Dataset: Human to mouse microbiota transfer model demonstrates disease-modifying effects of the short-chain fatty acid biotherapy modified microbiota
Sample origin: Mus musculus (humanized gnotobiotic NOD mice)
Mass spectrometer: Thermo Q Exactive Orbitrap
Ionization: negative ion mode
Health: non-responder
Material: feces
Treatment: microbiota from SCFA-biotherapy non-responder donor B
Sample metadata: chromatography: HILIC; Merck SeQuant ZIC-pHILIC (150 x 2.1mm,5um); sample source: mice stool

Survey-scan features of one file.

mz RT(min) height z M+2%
486.2240 3.92 2.1e6 - -
376.2947 3.92 1.8e6 - -
274.1410 3.92 1.3e6 - -
445.3321 3.93 2.2e6 - -
475.2887 3.95 1.8e6 - -
265.1472 3.95 1.4e6 - -
489.3560 3.96 2.1e6 - -
518.3160 3.99 1.8e6 - -
415.3573 3.99 1.6e6 - -
461.3620 4.01 1.9e6 - -
447.3473 4.02 2.5e6 - -
287.2225 4.02 2.4e6 - -
462.2984 4.02 2.2e6 - -
579.2625 4.02 2.0e6 - -
441.1953 4.02 1.8e6 - -
482.3027 4.02 1.7e6 - -
197.1182 4.02 1.7e6 - -
460.2824 4.04 2.4e6 - -
475.3412 4.04 1.8e6 - -
283.1909 4.05 1.9e6 - -
443.3516 4.05 1.7e6 - -
478.2956 4.05 1.6e6 - -
422.2657 4.07 1.8e6 - -
255.1967 4.07 1.6e6 - -
255.2774 4.10 2.4e6 - -
330.2355 4.10 2.0e6 - -
450.2622 4.11 2.1e6 - -
225.1605 4.11 1.4e6 - -
480.3093 4.14 2.4e6 - -
634.5115 4.14 2.1e6 - -
376.1875 4.14 2.1e6 - -
294.2157 4.14 1.7e6 - -
378.1745 4.16 1.9e6 - -
560.4754 4.17 2.0e6 - -
532.3016 4.19 2.4e6 - -
277.2013 4.19 1.8e6 - -
479.3194 4.19 1.8e6 - -
314.2097 4.19 1.3e6 - -
255.1594 4.21 1.8e6 - -
297.2794 4.21 1.7e6 - -
301.2652 4.22 2.2e6 - -
475.3409 4.22 1.6e6 - -
509.3287 4.24 1.5e6 - -
445.1984 4.24 1.5e6 - -
583.2886 4.24 1.3e6 - -
272.2310 4.24 1.2e6 - -
187.0964 4.25 1.4e6 - -
582.2819 4.27 2.1e6 - -
369.2643 4.27 1.9e6 - -
425.2507 4.27 1.7e6 - -
549.2888 4.28 1.5e6 - -
456.2605 4.31 2.2e6 - -
281.2901 4.31 2.1e6 - -
255.1890 4.31 1.8e6 - -
323.0764 4.31 1.6e6 - -
282.0876 4.31 1.4e6 - -
92.0655 4.31 1.3e6 - -
281.2745 4.33 2.5e6 - -
315.6288 4.33 2.4e6 - -
316.1346 4.33 2.1e6 - -
445.3323 4.33 1.9e6 - -
269.2119 4.33 1.3e6 - -
487.3062 4.34 2.2e6 - -
390.2028 4.34 2.1e6 - -
289.1123 4.34 1.5e6 - -
357.1667 4.36 2.3e6 - -
537.4880 4.36 1.9e6 - -
369.2275 4.36 1.6e6 - -
445.1994 4.37 2.0e6 - -
327.2529 4.37 1.9e6 - -
269.1761 4.37 1.8e6 - -
325.2020 4.37 1.8e6 - -
277.2330 4.37 1.5e6 - -
454.2845 4.37 1.4e6 - -
475.2897 4.37 1.3e6 - -
560.4749 4.37 1.3e6 - -
341.1175 4.39 1.6e6 - -
314.1197 4.40 1.9e6 - -
187.5901 4.40 1.5e6 - -
462.2982 4.40 1.5e6 - -
214.1085 4.40 1.2e6 - -
449.3268 4.42 1.8e6 - -
251.2012 4.42 1.5e6 - -
619.4214 4.42 1.5e6 - -
422.2657 4.42 1.3e6 - -
284.6478 4.43 1.7e6 - -
375.2721 4.43 1.4e6 - -
244.1745 4.43 1.3e6 - -
392.1535 4.43 1.3e6 - -
281.2067 4.45 2.2e6 - -
459.3470 4.45 2.1e6 - -
255.2050 4.45 2.0e6 - -
272.2316 4.45 9.8e5 - -
225.1605 4.46 1.2e6 - -
473.3272 4.48 2.4e6 - -
410.2282 4.48 2.4e6 - -
442.2806 4.48 2.2e6 - -
433.3321 4.48 1.6e6 - -
369.2274 4.48 1.4e6 - -
511.3271 4.48 1.2e6 - -
583.2924 4.51 1.9e6 - -
247.1623 4.51 1.3e6 - -
422.2653 4.51 1.2e6 - -
504.3407 4.52 2.3e6 - -
532.3019 4.52 1.7e6 - -
94.9805 4.52 1.7e6 - -
619.2968 4.52 1.5e6 - -
461.3632 4.52 1.4e6 - -
377.2909 4.54 2.1e6 - -
460.2843 4.54 2.0e6 - -
459.2764 4.54 1.8e6 - -
220.6370 4.54 1.6e6 - -
279.1740 4.55 2.1e6 - -
314.2090 4.55 1.9e6 - -
321.1460 4.58 1.3e6 - -
563.2688 4.58 1.1e6 - -
169.0869 4.58 1.0e6 - -
316.1171 4.60 1.9e6 - -
259.1624 4.60 1.8e6 - -
129.0555 4.60 1.7e6 - -
197.1182 4.60 1.6e6 - -
325.2021 4.60 1.6e6 - -
368.2154 4.60 1.1e6 - -
589.3024 4.61 2.3e6 - -
115.0762 4.61 1.5e6 - -
407.2073 4.63 2.3e6 - -
297.1459 4.63 2.2e6 - -
389.2494 4.63 1.3e6 - -
493.2959 4.63 1.2e6 - -
443.3529 4.64 2.0e6 - -
256.0647 4.64 1.9e6 - -
255.1604 4.64 9.2e5 - -
450.2967 4.66 2.2e6 - -
241.1459 4.66 1.3e6 - -
390.1670 4.66 1.3e6 - -
201.1132 4.66 1.2e6 - -
237.1242 4.66 1.0e6 - -
389.1917 4.67 2.3e6 - -
387.2385 4.67 2.2e6 - -
367.2124 4.67 2.1e6 - -
353.1970 4.67 2.0e6 - -
233.6044 4.67 1.9e6 - -
271.1553 4.67 1.9e6 - -
309.1459 4.67 1.9e6 - -
403.2015 4.67 1.7e6 - -
486.2239 4.67 1.6e6 - -
203.5851 4.67 1.6e6 - -
285.2071 4.67 1.6e6 - -
232.6423 4.67 1.6e6 - -
464.2765 4.67 1.5e6 - -
241.1153 4.67 1.5e6 - -
489.2712 4.67 1.4e6 - -
271.1294 4.67 1.4e6 - -
362.2274 4.67 1.2e6 - -
218.1120 4.67 1.2e6 - -
561.4870 4.67 1.1e6 - -
396.1973 4.67 1.1e6 - -
315.1813 4.67 1.1e6 - -
193.0704 4.67 1.1e6 - -
185.1183 4.67 9.8e5 - -
269.1757 4.67 9.5e5 - -
448.2800 4.67 8.6e5 - -
224.6449 4.67 8.6e5 - -
264.1654 4.67 8.5e5 - -
474.2534 4.67 7.9e5 - -
371.1834 4.67 7.8e5 - -
200.5941 4.69 2.3e6 - -
330.2033 4.69 2.3e6 - -
397.2037 4.69 2.3e6 - -
317.1968 4.69 2.3e6 - -
448.2377 4.69 2.2e6 - -
400.1793 4.69 2.2e6 - -
163.1051 4.69 2.2e6 - -
183.1025 4.69 2.2e6 - -
225.1131 4.69 2.2e6 - -
653.3385 4.69 2.1e6 - -
154.0621 4.69 2.1e6 - -
423.2037 4.69 2.0e6 - -
211.0978 4.69 1.9e6 - -
236.6230 4.69 1.9e6 - -
446.2205 4.69 1.9e6 - -
469.2245 4.69 1.9e6 - -
245.6445 4.69 1.8e6 - -
277.1228 4.69 1.7e6 - -
301.2013 4.69 1.7e6 - -
120.0123 4.69 1.5e6 - -
468.2156 4.69 1.5e6 - -
299.1859 4.69 1.4e6 - -
304.1173 4.69 1.4e6 - -
336.1575 4.69 1.4e6 - -
374.1706 4.69 1.4e6 - -
429.2488 4.69 1.4e6 - -
272.1355 4.69 1.4e6 - -
222.6074 4.69 1.4e6 - -
247.5984 4.69 1.3e6 - -
457.1895 4.69 1.3e6 - -
205.0989 4.69 1.3e6 - -
227.0833 4.69 1.3e6 - -
367.1516 4.69 1.3e6 - -
441.1942 4.69 1.2e6 - -
219.0863 4.69 1.2e6 - -
213.6018 4.69 1.2e6 - -
365.1963 4.69 1.1e6 - -
220.0939 4.69 1.1e6 - -
236.1170 4.69 1.1e6 - -
251.6135 4.69 1.1e6 - -
371.2070 4.69 1.1e6 - -
339.1785 4.69 9.8e5 - -
434.2552 4.69 9.7e5 - -
367.1752 4.69 9.4e5 - -
426.1929 4.69 8.4e5 - -
245.1393 4.69 8.0e5 - -
327.1566 4.69 8.0e5 - -
281.1513 4.69 7.0e5 - -
293.1330 4.70 2.4e6 - -
357.1912 4.70 2.1e6 - -
223.6152 4.70 2.1e6 - -
442.1959 4.70 1.9e6 - -
215.1114 4.70 1.7e6 - -
356.1832 4.70 1.7e6 - -
306.1243 4.70 1.7e6 - -
482.2871 4.70 1.6e6 - -
260.6154 4.70 1.6e6 - -
202.0757 4.70 1.4e6 - -
364.1878 4.70 1.4e6 - -
203.1287 4.70 1.3e6 - -
403.2327 4.70 1.3e6 - -
597.2721 4.70 1.3e6 - -
265.1449 4.70 1.2e6 - -
405.1601 4.70 1.2e6 - -
266.1275 4.70 1.1e6 - -
381.1907 4.70 1.1e6 - -
553.2835 4.70 1.0e6 - -
503.2500 4.72 2.5e6 - -
224.6087 4.72 2.4e6 - -
233.1015 4.72 2.1e6 - -
401.2176 4.72 1.7e6 - -
415.1854 4.72 1.2e6 - -
150.0973 4.72 1.2e6 - -
465.2339 4.73 9.5e5 - -
483.3138 4.75 9.4e5 - -
649.3443 4.75 8.0e5 - -
225.1608 4.76 1.7e6 - -
556.3250 4.78 6.9e5 - -
490.3613 4.79 8.3e5 - -
166.0542 4.79 7.5e5 - -
619.4210 4.81 9.1e5 - -
377.2909 4.81 7.6e5 - -
449.3277 4.81 7.0e5 - -
433.3315 4.81 5.6e5 - -
443.3529 4.82 1.0e6 - -
341.1174 4.84 2.2e6 - -
129.0920 4.84 1.3e6 - -
340.2124 4.84 8.7e5 - -
329.0668 4.84 6.3e5 - -
241.0987 4.84 6.0e5 - -
272.0931 4.85 2.4e6 - -
214.1086 4.85 2.1e6 - -
325.1407 4.85 1.9e6 - -
403.2019 4.85 1.6e6 - -
432.2417 4.85 1.6e6 - -
377.1966 4.85 1.6e6 - -
251.1601 4.85 1.3e6 - -
317.1502 4.85 1.2e6 - -
378.2022 4.85 1.1e6 - -
317.1141 4.85 1.1e6 - -
459.2791 4.85 1.1e6 - -
263.1405 4.85 1.0e6 - -
489.2711 4.85 1.0e6 - -
515.1222 4.85 9.7e5 - -
199.0704 4.85 9.0e5 - -
351.1799 4.85 8.3e5 - -
401.1923 4.85 8.1e5 - -
269.1145 4.85 7.9e5 - -
375.2734 4.85 7.9e5 - -
323.1611 4.85 7.7e5 - -
358.1428 4.85 7.4e5 - -
307.0830 4.85 6.8e5 - -
195.0776 4.85 6.6e5 - -
303.1814 4.85 6.4e5 - -
358.1969 4.85 6.3e5 - -
333.1468 4.85 5.9e5 - -
382.1505 4.85 5.5e5 - -
621.2648 4.85 5.2e5 - -
356.1347 4.85 5.1e5 - -
381.1915 4.85 4.9e5 - -
356.2069 4.85 4.8e5 - -
261.1269 4.87 2.3e6 - -
317.1970 4.87 2.2e6 - -
232.1138 4.87 2.2e6 - -
547.2773 4.87 2.1e6 1 -
357.2135 4.87 2.0e6 - -
271.1546 4.87 1.9e6 - -
273.1347 4.87 1.9e6 - -
356.1833 4.87 1.8e6 - -
653.3394 4.87 1.6e6 1 -
448.2366 4.87 1.6e6 - -
215.6176 4.87 1.6e6 - -
324.1576 4.87 1.5e6 - -
403.2326 4.87 1.4e6 - -
442.1957 4.87 1.3e6 - -
219.5878 4.87 1.2e6 - -
326.1725 4.87 1.1e6 - -
336.1568 4.87 1.1e6 - -
347.2437 4.87 1.1e6 - -
253.1197 4.87 1.1e6 - -
319.2124 4.87 1.0e6 - -
603.3244 4.87 1.0e6 - -
339.1792 4.87 9.6e5 - -
235.1520 4.87 9.3e5 - -
360.1568 4.87 9.2e5 - -
412.2376 4.87 9.1e5 - -
369.1919 4.87 9.0e5 - -
446.2172 4.87 9.0e5 - -
361.1402 4.87 9.0e5 - -
120.0124 4.87 8.8e5 - -
387.1537 4.87 8.5e5 - -
275.1869 4.87 8.4e5 - -
279.0873 4.87 7.9e5 - -
259.1189 4.87 7.3e5 - -
446.1564 4.87 7.1e5 - -
443.2278 4.87 6.6e5 - -
684.2968 4.87 6.6e5 - -
187.0974 4.87 6.4e5 - -
274.1291 4.87 6.3e5 - -
426.2227 4.87 6.3e5 - -
235.0812 4.87 6.3e5 - -
215.1113 4.87 6.3e5 - -
207.0859 4.87 6.1e5 - -
727.3746 4.87 5.8e5 - -
263.0585 4.87 5.5e5 - -
417.2491 4.87 4.5e5 - -
404.1946 4.88 2.3e6 2 -
393.1666 4.88 2.2e6 - -
503.2515 4.88 2.1e6 - -
203.1288 4.88 2.1e6 - -
289.1658 4.88 1.4e6 - -
202.0759 4.88 1.4e6 - -
401.2171 4.88 1.4e6 1 -
157.0869 4.88 1.4e6 - -
315.1803 4.88 1.2e6 - -
201.1133 4.88 1.2e6 - -
227.1035 4.88 1.2e6 - -
315.1580 4.88 1.2e6 - -
211.0812 4.88 1.2e6 - -
482.2867 4.88 1.2e6 - -
251.1219 4.88 1.1e6 - -
489.2372 4.88 1.0e6 - -
348.1587 4.88 1.0e6 - -
337.0926 4.88 1.0e6 - -
335.1616 4.88 8.5e5 - -
355.1764 4.88 8.4e5 - -
247.5985 4.88 8.1e5 - -
242.1867 4.88 7.7e5 - -
370.1979 4.88 7.5e5 - -
227.0928 4.88 7.1e5 - -
334.1768 4.88 7.1e5 - -
391.2044 4.88 6.6e5 - -
213.1133 4.88 6.6e5 - -
296.1146 4.88 6.5e5 - -
320.1142 4.88 6.5e5 - -
301.1644 4.88 6.5e5 - -
339.0719 4.88 6.1e5 - -
347.0774 4.88 6.1e5 - -
301.1428 4.88 5.8e5 - -
313.1425 4.88 5.6e5 - -
220.0947 4.88 5.4e5 - -
376.1039 4.88 4.9e5 - -
209.1181 4.88 4.3e5 - -
357.1912 4.90 2.1e6 - -
316.1872 4.90 2.0e6 - -
225.1137 4.90 1.9e6 - -
327.1018 4.90 1.7e6 - -
405.2002 4.90 1.3e6 - -
405.1609 4.90 1.1e6 - -
198.0810 4.90 1.1e6 - -
373.1865 4.90 1.0e6 - -
255.1349 4.90 9.8e5 - -
261.1708 4.90 9.8e5 - -
268.0832 4.90 7.3e5 - -
351.1567 4.90 7.0e5 - -
472.2550 4.90 6.5e5 - -
403.1483 4.90 6.3e5 - -
589.3071 4.90 6.1e5 - -
350.1243 4.90 6.0e5 - -
318.0984 4.90 5.5e5 - -
387.1777 4.90 5.3e5 - -
319.0741 4.92 2.2e6 2 -
465.2355 4.92 9.7e5 - -
284.1134 4.92 9.6e5 - -
399.1669 4.92 8.5e5 - -
240.0878 4.92 8.0e5 - -
309.0980 4.92 7.6e5 - -
348.1090 4.92 6.8e5 - -
440.1497 4.92 6.6e5 - -
281.0668 4.92 6.3e5 - -
331.2084 4.92 6.2e5 - -
175.0975 4.92 5.7e5 - -
359.1842 4.92 5.2e5 - -
377.2178 4.92 4.6e5 - -
